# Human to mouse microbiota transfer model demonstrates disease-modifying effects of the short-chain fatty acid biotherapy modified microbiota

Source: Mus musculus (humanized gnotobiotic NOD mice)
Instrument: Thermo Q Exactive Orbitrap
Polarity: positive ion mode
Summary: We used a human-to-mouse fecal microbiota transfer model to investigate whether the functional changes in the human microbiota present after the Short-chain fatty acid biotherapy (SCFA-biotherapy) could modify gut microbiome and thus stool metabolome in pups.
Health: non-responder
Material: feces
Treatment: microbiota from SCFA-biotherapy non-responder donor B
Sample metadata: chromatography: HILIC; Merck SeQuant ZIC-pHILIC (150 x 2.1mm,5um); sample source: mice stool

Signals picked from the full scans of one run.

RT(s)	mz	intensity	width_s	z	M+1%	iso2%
761	379.1715	1.8e6	39	-	-	-
761	200.0275	1.5e6	11	-	-	-
762	229.1550	2.1e6	15	-	-	-
763	224.0923	2.0e6	19	-	-	-
763	337.1618	1.8e6	28	-	-	-
763	295.1268	1.7e6	25	-	-	-
763	333.0788	1.5e6	15	-	-	-
763	306.1375	1.4e6	37	-	-	-
763	323.1910	1.4e6	18	-	-	-
763	308.1607	1.3e6	25	-	-	-
763	327.1917	1.2e6	15	-	-	-
764	214.1190	2.4e6	19	-	-	-
764	116.0820	4.8e6	6	-	-	-
764	116.0882	2.4e6	6	-	-	-
764	240.1344	2.2e6	21	-	-	-
764	380.1816	1.6e6	22	-	-	-
764	166.0727	1.1e6	15	-	-	-
765	268.0928	3.8e6	44	-	-	-
765	299.1361	3.2e6	18	-	-	-
765	190.1442	3.1e6	13	-	-	-
765	365.1733	3.1e6	16	1	39	-
765	231.0801	1.0e6	12	-	-	-
766	298.1154	4.8e6	25	-	-	-
766	294.1815	2.6e6	19	-	-	-
766	398.1561	2.1e6	22	-	-	-
766	340.1869	1.8e6	14	-	-	-
766	437.1273	1.3e6	17	-	-	-
766	421.1621	1.2e6	10	-	-	-
767	189.0876	3.3e6	26	-	-	-
767	273.1180	3.3e6	15	-	-	-
767	175.0798	1.8e6	27	-	-	-
768	292.1033	5.4e6	19	-	-	-
768	289.1392	3.7e6	29	-	-	-
768	292.1393	3.1e6	34	-	-	-
768	410.1662	2.2e6	23	-	-	-
768	257.1375	1.6e6	15	-	-	-
768	172.0721	1.1e6	24	-	-	-
769	472.2812	4.5e6	45	1	37	-
769	242.1139	3.3e6	20	-	-	-
769	168.9464	1.9e6	72	-	-	-
769	210.0977	1.8e6	20	-	-	-
769	452.1770	1.5e6	25	-	-	-
769	320.1006	1.4e6	19	-	-	-
769	347.2292	1.3e6	21	-	-	-
769	175.0600	1.2e6	39	-	-	-
769	233.1497	1.2e6	8	-	-	-
770	240.1077	2.4e6	18	-	-	-
770	186.1131	2.2e6	12	-	-	-
770	267.0979	2.2e6	15	-	-	-
770	317.2188	2.1e6	25	-	-	-
770	173.0925	2.0e6	44	-	-	-
770	375.1763	2.0e6	24	-	-	-
770	326.1449	1.4e6	15	-	-	-
770	253.1184	1.1e6	33	-	-	-
771	375.1396	3.7e6	24	-	-	-
771	210.1129	2.7e6	19	-	-	-
771	215.0532	2.7e6	14	-	-	-
771	129.1024	2.5e6	19	-	-	-
771	233.1134	2.5e6	42	-	-	-
771	426.2100	2.4e6	15	-	-	-
771	143.0819	2.2e6	16	-	-	-
771	228.0982	2.0e6	23	-	-	-
771	263.1241	9.9e5	13	-	-	-
772	234.0778	4.1e6	55	-	-	-
772	357.1414	2.3e6	27	-	-	-
772	160.0797	2.0e6	4	-	-	-
772	411.2243	1.7e6	21	-	-	-
772	350.1450	1.1e6	5	-	-	-
772	316.1873	1.0e6	7	-	-	-
773	174.0875	4.3e6	15	-	-	-
773	352.1604	1.8e6	26	-	-	-
773	397.1223	1.8e6	19	-	-	-
773	206.0859	1.6e6	27	-	-	-
773	314.2078	1.2e6	28	-	-	-
773	323.1608	1.0e6	5	-	-	-
773	255.1459	1.0e6	25	-	-	-
774	269.1129	3.6e6	25	-	-	-
774	256.1180	3.0e6	13	-	-	-
774	332.1936	2.2e6	23	-	-	-
774	387.1776	1.9e6	18	-	-	-
774	265.1117	1.3e6	25	-	-	-
774	366.1391	1.1e6	26	-	-	-
774	391.1860	2.7e6	16	1	36	49
774	226.0823	2.0e6	13	-	-	-
774	261.1085	1.8e6	15	-	-	-
774	184.0721	1.8e6	14	-	-	-
774	432.1483	1.4e6	25	-	-	-
774	282.1796	1.4e6	6	-	-	-
774	270.1198	1.3e6	33	-	-	-
774	347.1808	1.1e6	23	-	-	-
774	389.1690	1.0e6	5	-	-	-
774	201.0764	1.0e6	20	-	-	-
775	475.3261	4.0e6	91	1	32	-
775	471.1928	1.5e6	18	-	-	-
775	234.1087	1.5e6	35	-	-	-
775	264.0958	1.0e6	13	-	-	-
776	218.1394	3.8e6	21	-	-	-
776	230.1028	2.7e6	52	-	-	-
776	350.0962	2.2e6	16	-	-	-
776	291.1399	1.1e6	16	-	-	-
